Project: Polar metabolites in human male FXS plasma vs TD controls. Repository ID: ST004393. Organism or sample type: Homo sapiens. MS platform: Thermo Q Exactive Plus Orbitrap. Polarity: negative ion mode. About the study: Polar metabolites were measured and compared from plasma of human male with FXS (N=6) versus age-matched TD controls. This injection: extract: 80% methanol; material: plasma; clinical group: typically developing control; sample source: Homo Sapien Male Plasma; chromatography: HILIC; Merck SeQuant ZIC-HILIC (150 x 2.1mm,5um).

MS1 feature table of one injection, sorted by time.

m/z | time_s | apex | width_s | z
154.983 | 83 | 7.8e4 | 30 | -
168.049 | 83 | 6.4e4 | 6 | -
205.072 | 86 | 1.3e5 | 35 | -
73.016 | 86 | 9.1e4 | 9 | -
117.045 | 86 | 8.5e4 | 23 | -
106.036 | 86 | 7.8e4 | 30 | -
106.048 | 86 | 7.0e4 | 13 | -
83.032 | 86 | 7.0e4 | 19 | -
103.998 | 86 | 6.6e4 | 26 | -
190.062 | 86 | 6.5e4 | 22 | -
152.045 | 87 | 2.7e5 | 39 | -
98.035 | 87 | 1.7e5 | 33 | -
97.003 | 87 | 1.5e5 | 40 | -
123.066 | 87 | 1.2e5 | 17 | -
94.040 | 87 | 1.1e5 | 33 | -
218.068 | 87 | 1.1e5 | 40 | -
93.044 | 87 | 8.5e4 | 39 | -
124.014 | 87 | 7.8e4 | 17 | -
135.038 | 87 | 7.3e4 | 6 | -
105.018 | 87 | 7.3e4 | 26 | -
126.030 | 87 | 7.3e4 | 9 | -
154.061 | 87 | 7.3e4 | 58 | -
125.071 | 87 | 7.2e4 | 6 | -
152.038 | 90 | 7.1e4 | 12 | -
94.976 | 93 | 7.8e4 | 94 | -
99.044 | 93 | 6.7e4 | 30 | -
106.980 | 95 | 5.0e5 | 68 | -
197.083 | 95 | 6.4e4 | 12 | -
192.077 | 96 | 7.2e4 | 7 | -
73.016 | 96 | 6.8e4 | 9 | -
174.961 | 98 | 6.9e4 | 16 | -
123.901 | 99 | 6.9e4 | 32 | -
153.066 | 100 | 7.1e4 | 42 | -
76.003 | 105 | 3.8e5 | 4 | -
155.035 | 105 | 1.6e5 | 33 | -
170.046 | 105 | 1.4e5 | 4 | -
158.054 | 105 | 1.1e5 | 16 | -
212.057 | 105 | 9.3e4 | 33 | -
178.073 | 105 | 8.9e4 | 22 | -
172.051 | 105 | 8.8e4 | 16 | -
149.071 | 105 | 8.1e4 | 33 | -
125.071 | 105 | 6.6e4 | 14 | -
509.331 | 105 | 9.3e4 | 7 | -
465.305 | 106 | 8.1e5 | 7 | 1
280.242 | 107 | 3.3e5 | 3 | 2
332.174 | 107 | 1.9e5 | 7 | -
498.931 | 108 | 2.9e5 | 6 | -
433.140 | 108 | 7.3e4 | 4 | -
396.971 | 108 | 7.7e5 | 9 | 1
293.179 | 108 | 6.4e5 | 9 | -
561.490 | 108 | 4.0e5 | 12 | -
421.227 | 108 | 2.9e5 | 7 | -
398.937 | 108 | 2.7e5 | 7 | -
584.300 | 108 | 2.1e5 | 7 | -
484.306 | 108 | 2.0e5 | 9 | -
417.211 | 108 | 2.0e5 | 7 | -
489.278 | 108 | 1.6e5 | 6 | -
533.458 | 108 | 1.6e5 | 13 | -
368.977 | 108 | 1.3e5 | 3 | -
321.211 | 108 | 1.0e5 | 7 | -
462.964 | 108 | 8.1e4 | 4 | -
634.296 | 108 | 7.8e4 | 6 | -
662.443 | 108 | 6.4e4 | 6 | -
885.551 | 109 | 8.2e5 | 9 | 1
264.210 | 109 | 4.9e5 | 9 | 2
284.236 | 109 | 3.5e5 | 10 | 2
386.949 | 109 | 3.5e5 | 7 | 1
534.302 | 109 | 3.0e5 | 9 | -
353.342 | 109 | 2.6e5 | 10 | -
309.174 | 109 | 2.5e5 | 6 | -
252.210 | 109 | 2.4e5 | 7 | -
353.216 | 109 | 1.9e5 | 6 | -
279.164 | 109 | 1.6e5 | 6 | -
395.389 | 109 | 1.5e5 | 7 | -
311.259 | 109 | 1.4e5 | 6 | -
276.210 | 109 | 1.3e5 | 3 | -
400.965 | 109 | 1.1e5 | 4 | -
250.194 | 109 | 7.6e5 | 9 | -
279.735 | 109 | 5.3e5 | 9 | -
277.719 | 109 | 3.9e5 | 8 | -
423.385 | 109 | 2.3e5 | 10 | -
365.342 | 109 | 2.1e5 | 7 | -
381.374 | 109 | 2.1e5 | 6 | -
272.709 | 109 | 1.4e5 | 9 | -
479.284 | 109 | 1.1e5 | 6 | -
527.411 | 109 | 1.1e5 | 6 | -
433.215 | 109 | 1.0e5 | 7 | -
393.374 | 109 | 9.5e4 | 7 | -
433.369 | 109 | 9.4e4 | 4 | -
310.251 | 109 | 8.6e4 | 4 | -
110.035 | 111 | 7.6e5 | 14 | -
282.220 | 111 | 7.3e5 | 10 | 2
108.019 | 111 | 7.2e5 | 7 | -
114.018 | 111 | 6.9e5 | 14 | -
86.023 | 111 | 6.5e5 | 14 | -
94.003 | 111 | 6.5e5 | 6 | -
251.202 | 111 | 6.5e5 | 11 | 2
503.411 | 111 | 6.2e5 | 13 | -
149.046 | 111 | 5.5e5 | 48 | -
275.231 | 111 | 5.0e5 | 11 | -
108.055 | 111 | 5.0e5 | 6 | -
123.019 | 111 | 4.4e5 | 6 | -
138.066 | 111 | 4.3e5 | 7 | -
477.395 | 111 | 3.9e5 | 11 | -
411.385 | 111 | 3.9e5 | 11 | 1
111.055 | 111 | 3.9e5 | 7 | -
439.379 | 111 | 3.8e5 | 13 | -
134.071 | 111 | 3.8e5 | 7 | -
97.039 | 111 | 3.3e5 | 4 | -
161.082 | 111 | 2.9e5 | 39 | -
150.030 | 111 | 2.8e5 | 49 | -
321.174 | 111 | 2.1e5 | 9 | -
861.550 | 111 | 1.6e5 | 6 | -
237.186 | 111 | 6.5e5 | 8 | 2
289.247 | 111 | 6.1e5 | 9 | 2
523.438 | 111 | 5.8e5 | 10 | -
309.280 | 111 | 5.6e5 | 9 | -
560.477 | 111 | 5.5e5 | 11 | -
247.701 | 111 | 5.2e5 | 6 | -
313.239 | 111 | 4.4e5 | 15 | -
499.380 | 111 | 4.1e5 | 13 | -
569.480 | 111 | 3.8e5 | 12 | 1
502.399 | 111 | 3.6e5 | 12 | -
285.215 | 111 | 3.4e5 | 10 | 2
531.442 | 111 | 3.4e5 | 12 | 1
281.213 | 111 | 3.3e5 | 7 | -
327.290 | 111 | 2.7e5 | 10 | -
387.981 | 111 | 2.4e5 | 7 | -
610.477 | 111 | 2.4e5 | 16 | -
409.369 | 111 | 2.3e5 | 11 | -
341.196 | 111 | 2.2e5 | 7 | -
303.225 | 111 | 2.1e5 | 6 | -
367.358 | 111 | 1.9e5 | 6 | -
515.411 | 111 | 1.9e5 | 7 | -
453.395 | 111 | 1.9e5 | 6 | -
562.493 | 111 | 1.7e5 | 11 | -
572.441 | 111 | 1.6e5 | 14 | -
555.463 | 111 | 1.4e5 | 9 | -
402.350 | 111 | 1.4e5 | 7 | -
323.169 | 111 | 1.4e5 | 9 | -
553.484 | 111 | 1.4e5 | 4 | -
479.411 | 111 | 1.4e5 | 7 | -
263.202 | 111 | 1.4e5 | 7 | -
328.183 | 111 | 1.1e5 | 6 | -
367.231 | 111 | 9.5e4 | 7 | -
465.395 | 111 | 7.9e4 | 6 | -
547.437 | 112 | 6.3e5 | 11 | 1
579.500 | 112 | 6.0e5 | 11 | 1
294.220 | 112 | 5.8e5 | 9 | 2
273.215 | 112 | 5.3e5 | 7 | 2
329.249 | 112 | 4.9e5 | 9 | -
305.249 | 112 | 4.6e5 | 7 | -
529.427 | 112 | 4.4e5 | 13 | -
315.254 | 112 | 3.9e5 | 18 | -
248.902 | 112 | 3.2e5 | 8 | -
397.369 | 112 | 3.2e5 | 12 | -
270.252 | 112 | 2.6e5 | 10 | -
429.374 | 112 | 2.3e5 | 13 | -
305.241 | 112 | 2.2e5 | 11 | -
231.186 | 112 | 1.4e5 | 5 | -
377.161 | 112 | 1.1e5 | 7 | -
589.448 | 112 | 6.3e5 | 14 | 1
551.469 | 112 | 5.3e5 | 12 | 1
261.215 | 112 | 5.3e5 | 9 | 2
441.395 | 112 | 4.3e5 | 11 | -
556.446 | 112 | 3.5e5 | 14 | -
611.489 | 112 | 3.1e5 | 14 | -
479.374 | 112 | 2.8e5 | 16 | -
377.197 | 112 | 2.7e5 | 13 | -
504.415 | 112 | 2.6e5 | 14 | -
505.427 | 112 | 2.3e5 | 10 | -
501.395 | 113 | 8.2e5 | 11 | -
866.557 | 113 | 6.6e5 | 14 | 1
475.380 | 113 | 6.4e5 | 10 | 1
254.189 | 113 | 6.1e5 | 8 | 2
210.162 | 113 | 5.8e5 | 11 | -
257.183 | 113 | 5.0e5 | 8 | -
224.679 | 113 | 4.7e5 | 11 | -
238.194 | 113 | 4.6e5 | 7 | -
217.170 | 113 | 4.5e5 | 8 | -
272.207 | 113 | 4.0e5 | 10 | -
274.724 | 113 | 3.4e5 | 10 | -
307.264 | 113 | 3.3e5 | 10 | -
437.364 | 113 | 3.3e5 | 8 | -
216.162 | 113 | 3.2e5 | 8 | -
871.590 | 113 | 3.1e5 | 8 | -
821.575 | 113 | 3.1e5 | 18 | -
250.695 | 113 | 2.8e5 | 7 | -
229.170 | 113 | 2.7e5 | 8 | -
235.170 | 113 | 2.6e5 | 11 | -
295.264 | 113 | 2.4e5 | 7 | -
234.186 | 113 | 2.4e5 | 5 | -
395.190 | 113 | 2.2e5 | 10 | -
252.173 | 113 | 2.0e5 | 13 | -
227.165 | 113 | 1.6e5 | 12 | -
671.467 | 114 | 8.1e5 | 16 | 1
565.448 | 114 | 7.9e5 | 12 | -
267.233 | 114 | 7.4e5 | 9 | -
221.154 | 114 | 7.2e5 | 12 | 2
435.348 | 114 | 6.1e5 | 11 | -
